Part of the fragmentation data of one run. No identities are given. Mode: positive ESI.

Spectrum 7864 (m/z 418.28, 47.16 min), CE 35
Mass	135.04	175.04	192.90	211.08	372.42	373.05	400.19
I(rel)	0.04	0.05	0.08	1.00	0.09	0.37	0.04

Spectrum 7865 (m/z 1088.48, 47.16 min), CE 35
Mass	468.31	532.17	642.40	672.48	760.48	787.51	816.63	860.31	891.32	995.74	1010.83	1039.75	1054.92	1070.23
I(rel)	0.24	0.24	0.42	0.19	0.56	0.45	0.20	0.34	0.31	0.66	0.42	0.44	1.00	0.60

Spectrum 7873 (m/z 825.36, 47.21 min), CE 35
Mass	385.17	631.33	663.31	684.26	793.25
I(rel)	0.04	0.67	0.21	0.05	1.00

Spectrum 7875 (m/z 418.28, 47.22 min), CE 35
Mass	135.04	175.07	193.03	211.07	372.43	373.05
I(rel)	0.06	0.05	0.06	1.00	0.12	0.37

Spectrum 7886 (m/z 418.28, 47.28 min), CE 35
Mass	135.05	175.12	193.08	211.03	372.93
I(rel)	0.06	0.05	0.06	1.00	0.47

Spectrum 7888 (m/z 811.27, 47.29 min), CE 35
Mass	384.90	398.26	422.74	435.21	471.20	544.35	649.33	696.23	742.20	754.97	778.19	792.73	793.43	794.87
I(rel)	0.44	0.35	0.23	0.25	0.25	0.23	0.32	0.30	0.29	0.33	0.64	1.00	0.47	0.71

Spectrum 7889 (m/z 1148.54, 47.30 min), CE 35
Mass	356.29	544.55	809.39	915.12	925.61	994.32	1023.47	1073.41	1088.11	1104.53	1114.22	1116.31	1130.41	1148.18
I(rel)	0.22	0.16	0.22	0.20	0.16	0.46	0.32	0.23	0.31	0.18	1.00	0.31	0.18	0.31

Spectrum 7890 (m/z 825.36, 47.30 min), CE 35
Mass	385.32	522.01	613.14	631.23	662.73	663.37	684.33	793.21
I(rel)	0.04	0.03	0.03	0.73	0.05	0.22	0.09	1.00

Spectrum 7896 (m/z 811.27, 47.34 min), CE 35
Mass	277.20	487.73	498.97	509.40	545.36	613.69	631.41	649.14	682.42	751.56	772.04	778.35	793.46	797.60
I(rel)	0.24	0.31	0.26	0.19	0.15	0.15	0.17	0.15	0.40	0.16	0.17	0.22	1.00	0.45

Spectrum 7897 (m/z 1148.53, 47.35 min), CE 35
Mass	479.87	504.92	599.30	744.29	746.90	839.31	854.30	941.80	985.11	985.89	1033.62	1071.02	1115.42	1116.70
I(rel)	0.19	0.15	0.17	0.30	0.14	0.18	0.54	0.16	0.32	0.31	1.00	0.27	0.68	0.88

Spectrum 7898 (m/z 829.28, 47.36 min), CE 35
Mass	391.19	458.10	527.24	532.28	585.73	633.61	634.39	666.24	667.42	733.95	766.36	769.77	789.69	796.56
I(rel)	0.40	0.39	1.00	0.43	0.39	0.38	0.68	0.70	0.56	0.59	0.41	0.42	0.48	0.77

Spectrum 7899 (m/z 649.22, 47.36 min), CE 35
Mass	242.25	324.73	347.21	356.37	390.07	486.39	487.09	501.20	509.38	510.46	519.15	559.30	608.70	631.34
I(rel)	0.09	0.41	0.10	0.10	0.25	0.20	0.16	0.24	0.08	0.09	1.00	0.08	0.10	0.31

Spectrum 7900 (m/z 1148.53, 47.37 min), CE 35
Mass	476.36	636.79	816.01	856.33	896.82	908.01	958.77	978.60	1002.13	1003.14	1093.09	1117.10	1130.91	1131.92
I(rel)	0.32	0.31	0.44	0.41	0.45	0.90	0.48	0.58	0.42	0.40	0.92	0.54	1.00	0.33

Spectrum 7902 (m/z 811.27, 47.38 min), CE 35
Mass	300.93	440.67	458.42	544.11	545.17	563.21	649.17	668.10	705.26	739.07	789.04	792.25	793.54	802.87
I(rel)	0.14	0.18	0.11	0.11	0.15	0.10	0.32	0.36	0.17	0.13	0.23	0.27	1.00	0.20

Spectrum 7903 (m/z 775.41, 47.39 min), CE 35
Mass	305.32	404.12	467.13	508.73	595.27	613.34	645.18	686.62	715.22	716.88	731.79	746.94	756.53	757.36
I(rel)	0.41	0.54	0.56	0.38	0.54	0.45	0.48	0.43	1.00	0.85	0.39	0.56	0.53	0.65

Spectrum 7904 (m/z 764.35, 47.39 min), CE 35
Mass	301.10	422.19	584.10	745.52	746.23
I(rel)	0.19	1.00	0.06	0.05	0.17

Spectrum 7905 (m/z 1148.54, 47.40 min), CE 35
Mass	490.94	629.14	904.44	946.10	968.39	990.82	1033.50	1040.38	1104.24	1108.99	1111.58	1115.19	1129.55	1130.80
I(rel)	0.38	0.35	0.72	0.23	0.41	0.49	0.34	0.21	0.21	0.32	0.34	1.00	0.29	0.79

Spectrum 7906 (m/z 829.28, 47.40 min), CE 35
Mass	350.28	428.43	496.36	527.27	585.40	609.46	631.39	683.28	693.35	770.10	780.15	796.16	810.61	811.45
I(rel)	0.26	0.38	0.31	0.69	0.32	0.36	0.35	1.00	0.32	0.38	0.53	0.62	0.66	0.93

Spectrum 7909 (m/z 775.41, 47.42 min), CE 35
Mass	291.74	305.21	451.25	624.89	629.12	645.11	656.36	715.30	716.87	731.36	742.84	743.76	746.95	757.32
I(rel)	0.32	0.64	0.45	0.31	0.55	0.64	0.36	0.50	1.00	0.41	0.43	0.38	0.61	0.65

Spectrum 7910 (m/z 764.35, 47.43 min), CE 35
Mass	227.20	283.18	301.17	348.25	422.14	584.01	746.12
I(rel)	0.03	0.03	0.20	0.03	1.00	0.03	0.18

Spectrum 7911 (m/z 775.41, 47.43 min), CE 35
Mass	287.17	468.13	510.34	613.80	614.69	644.88	652.98	686.64	717.11	717.91	746.97	747.94	758.35	765.39
I(rel)	0.41	0.84	0.48	0.51	0.75	0.44	0.40	0.47	0.45	0.62	0.46	0.59	1.00	0.54

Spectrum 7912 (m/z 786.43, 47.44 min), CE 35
Mass	288.19	304.25	306.10	468.17	606.53	624.36	768.43
I(rel)	0.06	0.14	1.00	0.04	0.05	0.83	0.20

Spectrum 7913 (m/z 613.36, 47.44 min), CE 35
Mass	269.29	287.26	305.01	399.12	433.26	449.20	451.25	467.11	568.80	569.55	585.90	588.01	590.01	595.21
I(rel)	0.40	0.21	0.19	0.31	0.23	0.19	0.50	0.45	0.42	0.18	0.18	0.17	0.24	1.00

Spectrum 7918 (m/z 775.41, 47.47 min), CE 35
Mass	287.27	305.27	439.01	467.25	595.68	613.23	644.41	685.27	702.15	731.33	745.79	747.07	756.64	757.45
I(rel)	0.34	1.00	0.35	0.37	0.37	0.40	0.31	0.28	0.52	0.32	0.31	0.34	0.73	0.27

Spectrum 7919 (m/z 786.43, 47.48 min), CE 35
Mass	288.19	304.15	306.11	468.29	624.43	768.44
I(rel)	0.07	0.12	1.00	0.07	0.89	0.21

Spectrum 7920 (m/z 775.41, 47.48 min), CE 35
Mass	306.26	404.22	439.26	468.19	510.45	610.95	630.32	703.45	705.93	716.71	717.53	746.75	750.53	758.33
I(rel)	0.36	0.35	0.44	0.66	0.66	0.50	0.70	0.41	0.36	0.64	0.62	0.40	0.35	1.00

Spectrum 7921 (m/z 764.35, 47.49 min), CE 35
Mass	227.17	255.16	282.91	301.20	422.25	732.27	745.24	746.19
I(rel)	0.06	0.03	0.06	0.19	1.00	0.04	0.05	0.24

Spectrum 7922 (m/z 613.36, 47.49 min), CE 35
Mass	269.26	287.13	305.23	415.10	419.13	451.15	526.31	531.68	540.25	552.40	568.27	569.34	587.73	595.24
I(rel)	0.28	0.26	0.34	0.25	0.18	0.43	0.26	0.15	0.50	0.30	0.17	0.66	0.17	1.00

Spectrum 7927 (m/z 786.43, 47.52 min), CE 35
Mass	288.24	304.19	306.17	468.29	606.33	624.44	768.40
I(rel)	0.05	0.14	1.00	0.07	0.07	0.89	0.20

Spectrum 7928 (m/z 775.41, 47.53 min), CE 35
Mass	306.15	440.17	468.29	614.27	647.09	657.44	703.32	711.92	717.99	732.32	749.31	751.39	758.22	760.18
I(rel)	0.18	0.18	0.25	0.35	0.15	0.15	0.17	0.17	0.20	0.18	0.25	0.17	1.00	0.22

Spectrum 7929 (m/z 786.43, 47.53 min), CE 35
Mass	288.28	304.19	306.09	307.21	468.28	606.47	624.36	625.47	768.38	769.49
I(rel)	0.05	0.16	1.00	0.12	0.07	0.04	0.79	0.23	0.15	0.06

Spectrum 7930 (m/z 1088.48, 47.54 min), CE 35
Mass	470.27	580.67	698.36	837.21	881.92	908.44	921.68	925.40	926.54	941.02	1056.12	1070.40	1088.10
I(rel)	0.14	0.22	0.20	0.31	0.26	0.13	0.20	0.34	0.33	0.20	0.22	1.00	0.09

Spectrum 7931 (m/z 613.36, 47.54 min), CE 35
Mass	287.33	305.05	432.92	449.25	450.51	451.32	467.13	531.51	540.40	559.28	568.41	569.43	586.66	595.29
I(rel)	0.18	0.29	0.14	0.16	0.20	0.36	0.24	0.17	0.40	0.16	0.20	0.76	0.17	1.00

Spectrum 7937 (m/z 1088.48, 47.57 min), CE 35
Mass	356.43	452.37	469.42	676.28	702.64	780.62	908.08	930.28	973.64	1023.08	1070.25
I(rel)	0.79	0.23	0.77	0.39	0.41	0.20	0.26	0.56	0.45	1.00	0.34

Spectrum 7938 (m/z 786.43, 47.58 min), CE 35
Mass	288.15	304.25	306.15	307.15	468.36	606.40	624.39	625.40	768.45	769.52
I(rel)	0.07	0.17	1.00	0.12	0.07	0.03	0.82	0.24	0.17	0.04

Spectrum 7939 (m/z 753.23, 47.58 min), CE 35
Mass	287.02	535.17	577.09	621.07	666.99
I(rel)	0.71	0.08	0.04	1.00	0.05

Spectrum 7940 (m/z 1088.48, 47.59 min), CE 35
Mass	304.26	553.88	595.23	624.70	652.51	747.56	805.27	873.89	932.33	1027.51	1039.40	1071.42
I(rel)	0.53	1.00	0.49	0.18	0.13	0.16	0.33	0.08	0.08	0.11	0.34	0.43

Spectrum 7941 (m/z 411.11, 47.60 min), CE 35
Mass	126.93	152.93	242.30	248.88	275.04	291.27	340.33	363.22	370.36	392.39	393.18	394.44	395.82	401.32
I(rel)	0.10	0.09	0.09	0.23	0.10	0.12	0.13	0.09	0.10	0.51	1.00	0.13	0.14	0.09

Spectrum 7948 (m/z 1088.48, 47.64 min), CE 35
Mass	306.90	483.43	636.03	768.11	770.79	812.15	899.58	931.59	946.26	1034.55	1043.45	1052.22	1062.84	1066.32
I(rel)	0.18	0.42	0.12	0.18	0.14	0.66	0.18	0.71	0.16	0.43	0.29	0.10	1.00	0.23

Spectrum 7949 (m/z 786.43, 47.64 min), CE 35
Mass	288.06	304.17	305.52	306.13	307.10	468.37	624.37	625.34	768.38	769.47
I(rel)	0.07	0.18	0.07	1.00	0.14	0.06	0.52	0.17	0.22	0.09

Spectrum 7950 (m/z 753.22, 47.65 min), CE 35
Mass	287.03	535.11	577.02	621.08	666.98
I(rel)	0.70	0.09	0.06	1.00	0.04

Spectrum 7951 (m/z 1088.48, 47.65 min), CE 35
Mass	451.27	595.17	663.52	757.56	796.43	857.58	895.52	927.23	931.83	970.45	972.69	998.90	1003.52	1070.53
I(rel)	0.27	1.00	0.21	0.08	0.38	0.09	0.71	0.21	0.13	0.08	0.27	0.20	0.13	0.08

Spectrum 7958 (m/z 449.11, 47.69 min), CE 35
Mass	303.05	413.10	431.09
I(rel)	1.00	0.04	0.03

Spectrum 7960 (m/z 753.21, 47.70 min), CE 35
Mass	287.05	535.13	577.04	621.05
I(rel)	0.68	0.10	0.04	1.00

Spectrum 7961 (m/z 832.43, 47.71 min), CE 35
Mass	345.33	406.37	746.50	788.44
I(rel)	0.04	0.05	0.05	1.00

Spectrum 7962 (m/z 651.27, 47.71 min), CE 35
Mass	244.09	261.17	373.22	392.21	503.17	521.15	633.20
I(rel)	0.06	0.05	0.04	0.26	0.23	1.00	0.12

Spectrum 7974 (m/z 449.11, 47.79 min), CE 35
Mass	303.04	413.20	431.07
I(rel)	1.00	0.03	0.05

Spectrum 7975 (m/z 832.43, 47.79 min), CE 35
Mass	345.31	406.40	746.55	788.44
I(rel)	0.04	0.06	0.06	1.00

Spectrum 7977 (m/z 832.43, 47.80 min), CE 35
Mass	345.26	406.42	746.50	788.45	789.47
I(rel)	0.06	0.05	0.04	1.00	0.49

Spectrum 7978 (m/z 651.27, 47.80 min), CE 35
Mass	244.14	261.08	392.14	503.22	521.14	633.19
I(rel)	0.05	0.04	0.24	0.22	1.00	0.08

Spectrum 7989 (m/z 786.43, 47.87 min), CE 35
Mass	288.19	304.19	306.09	442.33	443.41	468.23	624.20	718.29	767.94	768.55
I(rel)	0.07	0.22	1.00	0.03	0.08	0.06	0.04	0.04	0.05	0.28

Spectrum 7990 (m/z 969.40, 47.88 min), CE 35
Mass	721.28	739.30	757.26	770.29	775.20	789.32	807.29	814.26	828.22	846.30	893.37	919.34	937.23	951.34
I(rel)	0.05	0.08	0.34	0.07	0.36	0.17	0.24	0.09	0.05	0.11	0.12	0.67	1.00	0.50

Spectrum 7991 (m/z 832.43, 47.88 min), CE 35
Mass	406.33	746.52	788.45
I(rel)	0.06	0.07	1.00

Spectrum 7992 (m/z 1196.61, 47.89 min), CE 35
Mass	400.27	418.16	436.22	452.23	454.31	564.36	582.22	600.26	742.52	1032.29	1034.56	1050.46	1160.46	1178.58
I(rel)	0.09	0.06	0.24	0.04	1.00	0.04	0.04	0.07	0.04	0.04	0.06	0.32	0.08	0.09

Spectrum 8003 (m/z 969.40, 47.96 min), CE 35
Mass	739.20	757.25	775.42	789.31	796.28	807.20	814.30	828.24	846.24	893.32	901.27	919.31	937.26	951.33
I(rel)	0.05	0.28	0.25	0.16	0.07	0.17	0.11	0.05	0.11	0.04	0.04	0.62	1.00	0.39

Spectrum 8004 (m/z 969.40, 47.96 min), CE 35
Mass	757.24	758.24	775.23	776.35	789.20	807.26	814.24	846.29	919.28	920.30	937.24	938.28	951.29	952.23
I(rel)	0.27	0.07	0.26	0.07	0.17	0.19	0.11	0.09	0.55	0.16	1.00	0.30	0.43	0.11

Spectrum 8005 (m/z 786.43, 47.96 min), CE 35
Mass	288.19	304.16	306.19	624.22	768.39
I(rel)	0.05	0.18	1.00	0.05	0.33

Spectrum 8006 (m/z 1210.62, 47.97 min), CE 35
Mass	450.26	466.28	468.20	596.37	614.24	922.31	1048.47	1064.48	1192.51
I(rel)	0.15	0.07	1.00	0.05	0.12	0.05	0.06	0.25	0.09

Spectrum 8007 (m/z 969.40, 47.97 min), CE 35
Mass	758.31	776.29	790.21	808.23	809.35	815.24	847.32	919.69	920.33	921.36	938.25	939.35	952.27	953.31
I(rel)	0.19	0.24	0.14	0.23	0.09	0.09	0.09	0.08	0.52	0.21	1.00	0.41	0.42	0.13

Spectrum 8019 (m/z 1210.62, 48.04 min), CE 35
Mass	450.22	466.28	468.19	596.39	614.28	756.40	922.36	1046.55	1048.53	1064.53	1192.65
I(rel)	0.14	0.06	1.00	0.06	0.11	0.05	0.04	0.03	0.06	0.27	0.07

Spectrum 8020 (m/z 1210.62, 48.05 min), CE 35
Mass	450.20	466.25	468.24	469.24	596.35	614.27	922.25	1048.55	1064.44	1065.51	1192.45	1193.54
I(rel)	0.15	0.09	1.00	0.11	0.06	0.10	0.03	0.06	0.20	0.09	0.05	0.04

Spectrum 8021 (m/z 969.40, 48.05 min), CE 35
Mass	757.30	775.20	789.33	796.25	807.29	814.20	828.33	846.22	883.36	893.33	901.33	919.38	937.24	951.23
I(rel)	0.37	0.36	0.20	0.08	0.21	0.15	0.05	0.10	0.06	0.07	0.05	0.62	1.00	0.45

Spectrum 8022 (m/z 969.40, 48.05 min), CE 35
Mass	757.29	758.33	775.25	776.35	789.20	790.29	807.23	808.28	919.28	920.35	937.22	938.35	951.36	952.29
I(rel)	0.16	0.26	0.14	0.24	0.11	0.13	0.16	0.16	0.31	0.50	0.53	1.00	0.23	0.29

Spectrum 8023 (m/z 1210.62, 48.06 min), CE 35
Mass	450.23	451.25	466.19	467.53	468.22	469.26	470.21	614.29	615.30	1049.48	1064.90	1065.54	1066.54	1193.57
I(rel)	0.14	0.09	0.09	0.10	1.00	0.52	0.05	0.10	0.08	0.08	0.08	0.30	0.07	0.11

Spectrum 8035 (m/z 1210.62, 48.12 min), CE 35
Mass	450.28	466.27	468.22	596.41	614.30	922.26	1046.54	1048.54	1064.56	1192.59
I(rel)	0.17	0.08	1.00	0.06	0.11	0.04	0.05	0.07	0.26	0.09

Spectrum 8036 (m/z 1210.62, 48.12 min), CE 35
Mass	450.23	466.32	468.21	469.29	596.29	614.26	922.37	1048.44	1064.45	1065.55	1192.50	1193.49
I(rel)	0.09	0.08	1.00	0.12	0.04	0.11	0.05	0.05	0.23	0.05	0.06	0.04

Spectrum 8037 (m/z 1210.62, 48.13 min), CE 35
Mass	450.25	451.27	466.20	468.16	469.23	596.18	597.33	614.27	615.38	1049.58	1064.86	1065.47	1066.53	1193.43
I(rel)	0.15	0.08	0.09	1.00	0.55	0.04	0.04	0.07	0.08	0.07	0.09	0.22	0.06	0.10

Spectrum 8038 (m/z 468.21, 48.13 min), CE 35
Mass	143.93	270.17	288.23	306.16	414.21	432.28	450.22
I(rel)	0.06	0.09	0.06	0.13	0.09	0.24	1.00

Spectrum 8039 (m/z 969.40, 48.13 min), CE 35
Mass	685.32	757.18	758.33	776.38	790.33	808.24	815.10	824.27	828.78	847.45	919.75	920.45	938.19	952.17
I(rel)	0.14	0.11	0.32	0.25	0.16	0.33	0.12	0.14	0.11	0.10	0.23	0.53	1.00	0.63

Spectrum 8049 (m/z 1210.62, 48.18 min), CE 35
Mass	450.20	466.24	468.22	469.32	596.33	614.29	922.35	1048.51	1064.46	1065.56	1192.49
I(rel)	0.14	0.09	1.00	0.11	0.05	0.10	0.04	0.04	0.20	0.09	0.07

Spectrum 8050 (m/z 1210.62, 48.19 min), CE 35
Mass	450.30	451.20	466.23	468.19	469.24	470.30	614.22	757.42	1049.35	1064.92	1065.53	1066.63	1193.44	1194.43
I(rel)	0.13	0.06	0.05	1.00	0.57	0.05	0.08	0.04	0.09	0.07	0.24	0.06	0.11	0.04

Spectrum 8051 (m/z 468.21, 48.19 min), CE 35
Mass	143.94	270.19	288.17	306.20	414.24	432.21	450.20
I(rel)	0.06	0.10	0.05	0.12	0.10	0.27	1.00

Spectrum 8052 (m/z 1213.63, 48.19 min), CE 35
Mass	450.19	451.31	452.41	467.45	468.24	469.22	470.24	614.38	615.34	616.33	1050.50	1065.72	1066.50	1194.66
I(rel)	0.15	0.10	0.07	0.10	1.00	0.80	0.50	0.08	0.14	0.06	0.11	0.12	0.42	0.12

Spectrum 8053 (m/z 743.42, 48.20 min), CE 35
Mass	321.44	343.24	386.88	428.22	482.37	504.70	551.33	573.88	579.49	580.62	581.31	707.53	725.41	728.05
I(rel)	0.17	0.19	0.29	0.22	0.29	1.00	0.17	0.25	0.18	0.17	0.24	0.18	0.50	0.15

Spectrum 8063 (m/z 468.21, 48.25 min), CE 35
Mass	143.95	270.17	288.10	306.18	414.29	432.29	450.26
I(rel)	0.07	0.10	0.05	0.12	0.11	0.23	1.00

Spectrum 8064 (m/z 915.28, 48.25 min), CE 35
Mass	286.08	332.79	452.53	486.17	569.19	613.42	689.27	711.39	714.35	782.49	784.63	870.58	871.51	890.49
I(rel)	0.10	0.20	0.09	0.12	0.44	0.22	0.37	0.27	0.25	0.08	0.36	0.09	0.62	1.00

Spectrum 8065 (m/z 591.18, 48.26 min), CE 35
Mass	249.53	288.14	309.58	351.12	395.28	406.23	407.21	410.92	429.23	545.25	546.88	558.45	572.40	573.33
I(rel)	0.10	0.12	0.10	0.10	0.34	1.00	0.21	0.18	0.30	0.16	0.14	0.32	0.18	0.25

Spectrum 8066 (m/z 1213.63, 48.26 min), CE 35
Mass	450.18	451.26	466.29	467.46	468.34	469.25	470.32	615.36	616.32	924.43	1050.56	1065.75	1066.50	1194.56
I(rel)	0.11	0.11	0.08	0.11	1.00	0.73	0.40	0.09	0.09	0.05	0.07	0.14	0.31	0.15

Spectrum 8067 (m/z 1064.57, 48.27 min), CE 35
Mass	306.15	450.29	452.33	468.21	576.43	594.47	614.38	630.33	756.40	758.45	776.42	902.56	918.40	1046.44
I(rel)	0.81	0.08	0.13	0.53	0.08	0.30	0.18	0.07	0.10	0.08	0.14	0.39	1.00	0.14

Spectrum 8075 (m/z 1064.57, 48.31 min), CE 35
Mass	304.17	306.13	452.22	468.29	576.35	594.48	630.38	740.42	756.47	758.42	776.41	902.45	918.52	1046.47
I(rel)	0.10	0.84	0.13	0.27	0.10	0.34	0.09	0.10	0.12	0.10	0.16	0.50	1.00	0.15

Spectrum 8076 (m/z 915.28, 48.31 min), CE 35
Mass	461.17	567.41	569.48	591.62	608.39	611.32	613.29	671.35	784.28	852.63	855.43	871.55	882.59	897.21
I(rel)	0.39	0.60	0.87	0.17	0.55	0.44	0.85	0.54	0.26	1.00	0.33	0.73	0.55	0.28

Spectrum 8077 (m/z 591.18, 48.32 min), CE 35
Mass	281.10	309.23	377.28	393.03	406.28	410.69	415.29	500.45	506.54	545.38	572.60	573.48	582.27	582.96
I(rel)	0.22	0.28	0.29	0.37	0.57	0.19	0.18	0.22	0.22	0.44	0.97	1.00	0.23	0.18

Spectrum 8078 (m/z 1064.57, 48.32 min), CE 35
Mass	304.18	306.12	307.12	452.26	468.28	576.44	594.38	595.50	776.39	902.41	903.47	918.47	919.49	1046.55
I(rel)	0.13	1.00	0.09	0.11	0.24	0.12	0.33	0.08	0.17	0.50	0.16	0.94	0.38	0.14

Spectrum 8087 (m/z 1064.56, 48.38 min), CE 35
Mass	304.15	306.17	438.25	452.32	468.23	576.49	594.37	740.45	756.54	758.34	776.33	902.40	918.43	1046.57
I(rel)	0.10	0.89	0.06	0.23	0.08	0.12	0.34	0.10	0.11	0.09	0.17	0.58	1.00	0.16

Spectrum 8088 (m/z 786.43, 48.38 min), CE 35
Mass	306.20	450.22	466.31	468.25	768.38
I(rel)	0.04	0.13	0.06	1.00	0.07

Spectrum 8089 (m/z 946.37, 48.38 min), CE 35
Mass	540.26	614.26	624.12	626.17	679.32	731.36	757.25	789.19	870.30	878.34	896.29	910.29	914.32	928.16
I(rel)	0.06	0.06	0.07	0.09	0.03	0.14	0.33	0.25	0.05	0.21	0.15	0.48	1.00	0.31

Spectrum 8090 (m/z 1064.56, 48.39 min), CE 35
Mass	304.23	306.10	307.22	452.38	468.32	576.44	594.32	756.44	776.28	902.50	903.49	918.45	919.44	1046.44
I(rel)	0.13	1.00	0.09	0.13	0.13	0.11	0.36	0.14	0.18	0.44	0.18	0.91	0.39	0.14

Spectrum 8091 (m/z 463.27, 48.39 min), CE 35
Mass	173.14	189.10	191.17	199.15	213.14	225.14	227.14	255.20	265.16	273.21	283.14	301.18	427.20	445.33
I(rel)	0.08	0.14	0.09	0.09	0.09	0.09	0.17	0.64	0.16	0.09	0.79	1.00	0.12	0.96

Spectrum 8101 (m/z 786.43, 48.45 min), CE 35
Mass	306.18	450.21	466.25	468.26	768.44
I(rel)	0.03	0.13	0.06	1.00	0.06

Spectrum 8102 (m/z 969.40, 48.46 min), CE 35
Mass	739.19	757.26	775.37	789.39	796.24	807.32	814.30	846.20	883.34	893.36	901.27	919.22	937.23	951.23
I(rel)	0.05	0.29	0.26	0.14	0.06	0.21	0.14	0.10	0.05	0.06	0.04	0.61	1.00	0.42

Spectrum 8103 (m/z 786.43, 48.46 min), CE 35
Mass	450.26	466.23	468.24	469.22	768.34
I(rel)	0.12	0.06	1.00	0.13	0.06

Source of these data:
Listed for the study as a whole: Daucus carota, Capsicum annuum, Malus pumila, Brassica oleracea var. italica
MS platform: LTQ-FT (Thermo Fisher Scientific)
Sample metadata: organism: Capsicum annuum; tissue: fruit; isolate: KDRI2022_SE62_KP009
Study: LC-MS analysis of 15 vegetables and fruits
